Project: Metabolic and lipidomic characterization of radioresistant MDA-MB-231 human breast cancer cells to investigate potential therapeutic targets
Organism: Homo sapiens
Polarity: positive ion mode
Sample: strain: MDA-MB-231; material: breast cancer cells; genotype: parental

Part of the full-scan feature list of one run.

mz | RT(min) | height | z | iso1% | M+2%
849.6 | 1.16 | 2.2e4 | 1 | 58 | -
985.4 | 1.16 | 2.1e4 | - | - | -
533.2 | 1.16 | 2.1e4 | - | - | -
823.9 | 1.16 | 1.8e4 | - | - | -
1000.0 | 1.16 | 1.8e4 | - | - | -
1042.9 | 1.16 | 1.6e4 | - | - | -
749.0 | 1.16 | 1.6e4 | - | - | -
800.2 | 1.16 | 3.5e4 | - | - | -
789.7 | 1.16 | 2.9e4 | - | - | -
578.1 | 1.16 | 2.9e4 | - | - | -
576.6 | 1.16 | 2.8e4 | - | - | -
808.2 | 1.16 | 2.2e4 | - | - | -
1042.5 | 1.16 | 1.8e4 | - | - | -
797.6 | 1.16 | 1.7e4 | - | - | -
668.3 | 1.16 | 1.6e4 | - | - | -
535.2 | 1.16 | 1.6e4 | - | - | -
774.6 | 1.16 | 2.7e4 | - | - | -
832.3 | 1.16 | 2.2e4 | 1 | 78 | -
744.5 | 1.16 | 2.2e4 | 1 | 51 | -
806.5 | 1.16 | 2.0e4 | - | - | -
1025.6 | 1.16 | 2.0e4 | 1 | 74 | -
1168.6 | 1.16 | 2.0e4 | - | - | -
684.1 | 1.16 | 2.0e4 | - | - | -
731.5 | 1.16 | 1.7e4 | - | - | -
820.2 | 1.16 | 3.5e4 | - | - | -
703.6 | 1.16 | 2.8e4 | - | - | -
720.0 | 1.16 | 2.2e4 | - | - | -
1034.4 | 1.16 | 2.1e4 | - | - | -
843.2 | 1.16 | 2.0e4 | - | - | -
840.9 | 1.16 | 1.9e4 | - | - | -
825.9 | 1.16 | 1.8e4 | - | - | -
944.9 | 1.16 | 1.7e4 | - | - | -
679.7 | 1.16 | 1.7e4 | - | - | -
627.1 | 1.16 | 1.7e4 | - | - | -
1072.7 | 1.16 | 1.6e4 | - | - | -
943.8 | 1.16 | 1.6e4 | - | - | -
834.9 | 1.16 | 1.6e4 | - | - | -
609.1 | 1.17 | 2.7e4 | - | - | -
798.5 | 1.17 | 2.3e4 | - | - | -
730.6 | 1.17 | 2.0e4 | - | - | -
537.2 | 1.17 | 1.9e4 | - | - | -
671.3 | 1.17 | 1.8e4 | - | - | -
612.8 | 1.17 | 1.8e4 | - | - | -
1086.3 | 1.17 | 1.8e4 | - | - | -
754.5 | 1.17 | 1.6e4 | - | - | -
796.5 | 1.17 | 2.8e4 | - | - | -
706.6 | 1.17 | 2.4e4 | - | - | -
986.2 | 1.17 | 2.1e4 | - | - | -
564.6 | 1.17 | 1.9e4 | - | - | -
1020.4 | 1.17 | 1.9e4 | - | - | -
831.8 | 1.17 | 1.8e4 | - | - | -
641.3 | 1.17 | 1.6e4 | - | - | -
520.6 | 1.17 | 1.6e4 | - | - | -
806.6 | 1.17 | 1.6e4 | - | - | -
565.2 | 1.17 | 1.6e4 | - | - | -
810.5 | 1.17 | 2.6e4 | - | - | -
799.1 | 1.17 | 2.3e4 | - | - | -
834.3 | 1.17 | 2.2e4 | - | - | -
564.4 | 1.17 | 2.1e4 | - | - | -
1035.1 | 1.17 | 2.1e4 | - | - | -
607.2 | 1.17 | 2.0e4 | - | - | -
1071.8 | 1.17 | 2.0e4 | - | - | -
1071.6 | 1.17 | 1.7e4 | - | - | -
1041.6 | 1.17 | 1.7e4 | - | - | -
817.2 | 1.17 | 2.9e4 | - | - | -
945.2 | 1.17 | 2.4e4 | - | - | -
1015.6 | 1.17 | 2.1e4 | - | - | -
774.6 | 1.17 | 2.1e4 | - | - | -
772.7 | 1.17 | 2.0e4 | - | - | -
735.5 | 1.17 | 2.0e4 | - | - | -
810.2 | 1.17 | 1.9e4 | - | - | -
783.1 | 1.17 | 1.7e4 | - | - | -
610.5 | 1.17 | 2.9e4 | - | - | -
805.3 | 1.17 | 2.5e4 | - | - | -
1169.2 | 1.17 | 2.3e4 | - | - | -
790.3 | 1.17 | 2.1e4 | - | - | -
812.6 | 1.17 | 2.0e4 | - | - | -
595.5 | 1.17 | 1.9e4 | - | - | -
897.1 | 1.17 | 1.9e4 | - | - | -
1019.4 | 1.17 | 1.7e4 | - | - | -
985.3 | 1.18 | 2.8e4 | - | - | -
594.0 | 1.18 | 2.3e4 | - | - | -
830.4 | 1.18 | 2.2e4 | - | - | -
707.4 | 1.18 | 2.0e4 | - | - | -
1019.9 | 1.18 | 1.7e4 | 1 | 84 | -
1056.5 | 1.18 | 1.7e4 | 1 | 80 | -
1069.5 | 1.18 | 1.7e4 | - | - | -
768.5 | 1.18 | 2.6e4 | - | - | -
1037.4 | 1.18 | 2.5e4 | - | - | -
809.4 | 1.18 | 2.2e4 | - | - | -
577.2 | 1.18 | 2.1e4 | - | - | -
670.4 | 1.18 | 2.0e4 | - | - | -
625.1 | 1.18 | 2.0e4 | - | - | -
561.3 | 1.18 | 1.8e4 | - | - | -
1021.2 | 1.18 | 1.8e4 | - | - | -
831.8 | 1.18 | 1.8e4 | - | - | -
1032.7 | 1.18 | 1.8e4 | - | - | -
1105.2 | 1.18 | 1.7e4 | - | - | -
763.5 | 1.18 | 2.1e4 | - | - | -
836.5 | 1.18 | 2.0e4 | - | - | -
